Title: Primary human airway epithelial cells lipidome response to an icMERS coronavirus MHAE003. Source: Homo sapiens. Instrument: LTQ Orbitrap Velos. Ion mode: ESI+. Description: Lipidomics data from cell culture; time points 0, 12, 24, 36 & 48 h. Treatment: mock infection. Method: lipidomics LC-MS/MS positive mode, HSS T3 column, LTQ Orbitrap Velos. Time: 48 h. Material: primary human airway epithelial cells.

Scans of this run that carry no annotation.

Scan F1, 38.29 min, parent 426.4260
127.0914;240
165.1577;30
183.2201;122
211.2381;138
239.2998;32
258.2972;51
267.3339;206
352.3395;88
369.4161;175
370.3755;890
371.2691;54
381.4704;77
382.4289;55
384.4261;48
390.4094;44
391.4754;77
409.4955;999

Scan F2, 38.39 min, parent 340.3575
74.1077;550
111.1164;77
211.2607;39
227.1856;46
256.3065;179
267.3369;999
280.3159;149
281.3344;59
283.3378;119
297.1684;57
305.3160;57
310.6958;48
321.7708;125
325.1358;83

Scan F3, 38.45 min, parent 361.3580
123.0574;74
125.1348;43
135.0962;161
137.1195;63
149.1127;181
151.1558;62
163.1439;142
165.1786;60
175.2265;68
177.1784;67
179.1610;67
189.1698;55
191.1836;46
193.2035;114
203.2057;71
205.2205;74
207.2561;41
217.2225;185
231.2514;41
239.2974;304
245.2577;108
247.3113;67
259.2468;96
273.3069;34
275.2915;37
277.3487;61
287.3015;142
301.2995;33
305.2564;164
319.3243;108
333.4057;49
342.7751;34
343.4257;999

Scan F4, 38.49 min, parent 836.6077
227.2289;999
734.5955;62
777.7142;107
818.7712;65
819.7863;119

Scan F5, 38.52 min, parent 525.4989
255.2287;180
287.3329;32
324.6596;41
325.3110;31
339.3065;48
349.4283;32
393.4771;58
403.4421;43
413.4599;40
423.3085;33
439.9443;69
449.6687;30
450.5213;40
451.5305;31
452.4504;30
455.3674;40
461.5247;36
462.5148;94
464.8982;43
465.5333;244
466.3561;44
467.5331;190
468.5579;47
469.4431;429
479.6749;116
481.5602;69
482.4873;32
483.5723;71
490.7860;45
493.5565;95
495.7086;56
506.9325;178
507.6585;999
508.7453;334
516.4838;42
517.4603;53

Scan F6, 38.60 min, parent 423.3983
109.1281;37
321.3972;33
363.3623;43
367.4177;999
368.3049;47
406.4936;45

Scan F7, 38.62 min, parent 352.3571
83.0959;344
100.0758;560
111.1363;256
124.0880;134
127.1207;68
138.1411;113
151.1836;145
184.1534;111
193.2310;240
195.1364;88
206.2601;75
221.1269;72
222.1807;126
270.2494;119
280.2726;88
292.2004;174
293.1525;144
294.3642;276
296.3373;999
306.3271;124
333.3970;160
335.3503;576

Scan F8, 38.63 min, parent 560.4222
222.2772;38
308.3584;78
327.3974;31
417.5069;45
441.4639;197
442.3971;257
447.4928;49
450.5287;32
471.7100;38
472.7223;85
473.4852;662
474.3963;54
475.4620;58
484.7394;44
485.5521;38
486.4891;68
497.5016;214
498.5583;111
499.5292;61
502.6017;204
503.5990;259
504.4814;304
514.6124;67
515.4823;725
516.5476;61
517.6033;49
523.5958;34
524.6384;44
525.5569;40
527.6025;34
528.6580;40
530.4928;47
541.5994;800
542.6031;999
543.5839;178
551.7313;58

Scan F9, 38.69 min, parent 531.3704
308.3529;33
338.6590;40
388.2448;33
447.6872;40
461.1205;59
472.8372;153
473.5324;999
474.5777;128
486.6832;36
487.5842;36
490.6507;48
500.5560;52
504.7682;32
513.7357;188
515.5897;78

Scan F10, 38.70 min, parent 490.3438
123.1123;33
178.0471;32
205.2328;40
263.1007;59
280.3154;50
315.1393;32
401.4839;30
402.8388;31
405.3976;51
426.5128;40
427.5224;87
430.5265;100
431.4686;36
432.5183;113
433.4967;48
434.4416;88
444.7267;75
455.4802;54
471.6579;220
472.5498;999
473.5466;454
481.6599;31

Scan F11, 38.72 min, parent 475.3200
362.3242;90
363.3215;58
417.4131;150
418.4023;999
419.3779;814
419.9968;48

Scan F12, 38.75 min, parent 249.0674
118.8515;38
152.1559;71
161.1666;33
187.1052;51
190.0104;51
191.2083;76
192.2472;299
203.2346;174
204.9148;72
207.2298;125
231.2774;999
232.2258;46

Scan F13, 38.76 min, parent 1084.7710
243.2432;62
271.2154;98
287.2325;55
299.3264;213
315.3332;33
331.3234;33
359.4287;158
375.3793;35
387.4378;185
403.4628;40
419.4080;32
453.4916;36
469.5659;44
487.5022;102
497.5419;51
509.5733;39
513.6064;38
515.6014;85
531.5668;120
557.5541;52
559.5572;128
575.7462;66
601.7092;53
619.5685;49
647.6841;42
751.6384;42
813.7893;83
841.9045;111
857.8507;56
885.7363;33
999.7089;49
1049.0454;31
1066.8092;133
1067.9712;999

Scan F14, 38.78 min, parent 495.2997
138.1610;195
140.1434;748
226.2631;203
421.4789;200
435.5212;257
437.5338;157
439.3744;999
448.7342;149
449.5468;136
459.5540;165
463.5676;163

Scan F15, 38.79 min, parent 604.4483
132.1361;999
132.9938;41
336.1736;30
473.5118;134
492.5807;245
503.4710;31
517.0782;41
517.6940;50
519.3383;59
541.5955;101
544.5964;72
545.9026;45
546.7441;90
547.7112;71
548.5872;111
559.6399;100
569.5966;61
585.6898;245
586.7027;433
587.6296;190

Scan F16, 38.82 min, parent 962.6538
386.1564;354
467.8029;248
472.5444;362
494.5534;267
495.5156;591
536.6017;227
537.7374;267
540.6316;307
592.5465;264
648.8108;250
650.6477;223
681.1838;307
699.7833;425
704.8987;301
731.3135;296
745.5605;235
757.8240;434
768.3511;458
809.2501;379
815.9763;268
845.8105;246
859.8838;431
877.7201;999
885.0002;310
888.7008;320
896.9677;485
900.3549;245
902.0212;322
902.8113;302
904.8125;916
918.8337;229
926.0286;235
926.8331;362
936.8604;356
944.8727;940
945.8682;261

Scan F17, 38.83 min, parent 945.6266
361.3462;297
417.4442;320
473.4688;999
474.1181;51

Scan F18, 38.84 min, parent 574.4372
421.5156;41
443.3957;38
461.6528;37
463.5575;89
472.9279;30
474.5539;470
475.5565;493
476.5328;254
487.6681;35
491.4945;70
497.4670;40
501.7065;85
502.7777;42
513.7988;34
514.5901;42
515.6250;200
516.5526;109
517.6721;248
518.7224;464
519.6191;238
529.7115;159
530.6902;196
531.6880;49
538.7601;38
539.7304;107
542.8220;72
543.7980;43
547.7435;49
556.6925;309
557.6588;999
558.5626;169
566.2276;46

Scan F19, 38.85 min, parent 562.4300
310.2916;54
351.3932;46
375.6542;60
418.4942;52
431.5153;52
435.4781;47
436.5227;49
439.4085;49
460.6692;46
462.5641;53
467.3154;73
471.5535;41
473.5199;392
474.5101;757
475.5563;703
476.5563;122
477.4978;54
500.5061;88
501.6725;200
502.6145;227
503.6674;152
505.5431;171
506.5349;115
514.6097;41
515.7264;96
516.8497;167
517.6022;255
518.5010;112
519.4656;87
525.8510;83
526.7088;78
527.5818;64
530.6198;87
543.6321;859
544.6125;999
545.5353;283

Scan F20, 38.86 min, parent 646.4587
156.1240;425
156.8049;46
174.1660;999
174.8032;100
533.6497;50
541.6213;81
548.8386;103
561.2822;40
570.6830;33
590.4252;53
600.4412;52
610.6408;56
627.9450;175
628.6714;830
629.6703;118

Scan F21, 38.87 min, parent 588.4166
347.6845;37
356.7561;41
398.6864;57
473.4772;858
474.4957;92
475.4881;107
486.5883;71
500.6002;41
503.5302;40
514.1772;30
515.6940;148
516.7904;38
525.7227;81
526.6160;81
527.6579;123
528.6716;284
529.8821;129
530.6651;518
531.8699;96
532.7328;122
541.8439;43
542.6836;34
543.6595;104
544.6579;68
545.7255;60
546.7146;44
552.1766;54
552.8225;87
555.0491;31
569.8009;293
570.7039;999
571.6903;217

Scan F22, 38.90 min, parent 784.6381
184.0951;125
361.3279;35
417.3668;106
473.4201;999
474.3485;55
599.7252;49
643.7070;35
724.7582;43
725.6522;164
766.8374;106

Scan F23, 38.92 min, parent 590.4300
280.2328;749
281.0404;56
311.3073;232
420.3524;47
469.4772;36
474.4745;70
475.5465;87
476.4980;71
477.5077;77
489.5367;47
492.5721;30
502.6939;41
505.5235;109
506.5762;38
514.5764;31
515.5512;32
516.7112;55
517.7271;62
527.6650;36
530.6041;170
531.6578;72
532.5890;141
534.3161;169
535.4510;37
544.5245;58
545.5553;241
546.6091;100
554.7923;111
555.6639;36
558.6660;36
561.8780;33
571.6685;183
572.6273;672
573.5714;999
574.7505;203
575.6550;125

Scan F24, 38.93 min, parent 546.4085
419.4713;35
433.4342;82
461.5197;63
472.8426;99
473.4920;999
474.4792;277
486.5582;34
488.5678;54
489.7296;391
490.4887;150
502.7213;46
527.6205;186
528.6002;253
529.5344;259

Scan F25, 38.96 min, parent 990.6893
497.4613;244
595.6638;169
605.7996;279
633.4059;187
634.3354;354
636.6486;199
654.5433;186
657.6431;180
666.8782;144
678.1263;265
706.4475;230
754.5305;133
768.6464;165
818.3461;182
828.9399;142
844.9634;147
869.8854;184
870.7119;165
878.9427;386
880.7672;156
889.0425;162
890.0533;141
897.5782;186
898.8335;343
899.4425;281
905.7939;999
906.6201;149
909.1465;164
930.7404;393
946.6207;143
951.6941;149
956.0873;165
958.7664;159
972.8540;904
973.6315;273
974.2928;198

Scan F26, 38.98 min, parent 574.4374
416.2108;37
418.3939;30
423.4089;33
473.4571;999
474.5291;873
475.4505;668
476.5757;34
489.5221;36
497.8763;48
511.5690;52
514.4540;41
515.5331;129
516.5672;289
517.6186;148
518.6599;118
528.6984;68
529.6019;62
537.7380;39
542.4662;34
555.6686;155
556.6102;239
557.5753;102

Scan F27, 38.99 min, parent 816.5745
390.4657;82
482.5304;32
631.8000;428
675.9636;32
702.6831;321
704.7037;39
731.8241;41
756.8698;31
764.8617;34
780.8315;44
782.8767;228
798.7955;999
799.9396;69

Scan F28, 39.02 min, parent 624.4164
152.1822;303
221.1636;219
221.9526;138
282.2612;80
295.1345;349
327.3708;206
369.3338;306
443.5091;75
460.5272;97
473.6860;102
503.1542;110
517.3337;124
521.5257;82
522.1525;97
537.3938;78
539.0621;129
540.7390;81
548.8205;83
550.8115;92
561.8071;269
563.6205;188
566.6846;423
568.5647;680
571.7764;117
573.7778;75
579.6227;175
580.5795;172
582.6744;119
589.8290;93
592.7307;92
596.7769;93
605.0141;123
605.6953;160
606.7310;999
607.5236;894
613.6331;103

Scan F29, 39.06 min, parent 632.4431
142.1587;228
160.0945;523
473.4010;58
518.8235;52
519.5596;448
520.5468;186
527.4809;171
545.5405;165
572.6594;48
574.5892;71
576.4785;48
587.7927;47
613.6961;102
614.5912;999
615.6119;43

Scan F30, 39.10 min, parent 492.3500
137.1475;106
235.1658;105
334.4042;222
364.7259;71
365.6923;108
391.4544;106
392.4333;97
395.7351;75
403.7073;97
416.6522;113
417.6833;111
429.4928;160
431.8014;73
436.5186;325
445.6906;240
448.6695;133
455.5166;204
457.5406;272
462.8689;71
475.5419;999
476.2345;75
477.6711;83
483.8228;92

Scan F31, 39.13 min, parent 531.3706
108.9730;78
125.0919;103
186.0913;59
220.2652;43
221.2797;141
304.2785;141
323.3813;173
333.9509;150
361.7075;71
403.4083;137
461.7169;110
473.6812;244
475.2751;363
485.5407;41
486.7376;111
512.7059;265
513.7958;999
514.5373;55

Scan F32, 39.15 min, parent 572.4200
100.1121;999
361.1923;46
417.2551;153
473.3177;167
514.3447;68

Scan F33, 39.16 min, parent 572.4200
417.3905;40
472.8946;51
473.4961;999
474.1031;74
514.5126;617
515.4878;59
516.5269;40
536.7231;36
553.6758;55
554.6404;66

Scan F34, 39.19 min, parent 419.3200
71.0968;127
127.1049;597
149.1349;193
167.0697;215
275.2899;532
293.2354;480
307.3102;46
361.3752;52
362.2993;327
363.3120;999
373.4563;59
383.4603;63
401.4858;369
402.4129;41

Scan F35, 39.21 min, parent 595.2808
239.2775;272
322.1425;227
539.4789;78
576.6662;120
578.2062;999

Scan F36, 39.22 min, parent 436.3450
138.1653;33
154.1638;36
179.1913;32
338.4101;60
380.4133;44
391.4279;136
419.4646;999
420.1942;38

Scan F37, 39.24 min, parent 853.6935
176.0744;48
226.8093;43
266.2736;46
283.0184;999
286.9900;667
287.9940;275
288.9931;181
303.7502;49
304.9966;55
309.2757;56
309.3257;330
311.2566;79
318.2201;50
349.3574;345
381.3846;217
495.7732;51
548.4850;82
567.2841;60
571.4739;129
593.4456;92

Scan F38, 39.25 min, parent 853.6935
283.1810;371
287.2388;269
288.1862;220
289.1774;95
382.3536;341
547.7435;314
548.6628;809
562.9153;60
571.7963;152
589.7211;87
593.6495;999
594.6906;103
609.6376;59
611.7297;67
668.8188;186
703.9603;82
707.4077;66
723.7344;73
737.9209;85
741.0454;129
741.9086;84
765.9492;174
768.0504;137
768.8813;188
776.8556;60
782.5219;77
793.8978;231
794.9087;296
795.8849;171
808.7784;86
809.8075;58
817.8174;190
819.4114;60
821.9396;132
835.7704;600
836.7681;109

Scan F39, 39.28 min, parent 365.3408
95.0855;686
97.1012;356
107.0857;116
109.1012;999
111.1169;265
113.0597;464
121.1011;141
123.0805;191
123.1168;875
125.1325;119
127.0752;206
135.1169;116
137.0959;238
137.1323;642
141.0910;163
149.1323;97
151.1116;169
151.1481;529
155.1065;333
161.1325;106
165.1273;196
165.1636;304
169.1223;211
179.1430;200
179.1793;182
183.1378;178
193.1585;139
193.1950;166
197.1534;191
207.1738;125
211.1689;117
221.1900;141
263.2367;98
319.3361;121
329.3206;100
347.3299;300

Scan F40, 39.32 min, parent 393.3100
225.2607;31
310.0303;128
365.4406;999
366.0807;63
376.4246;223
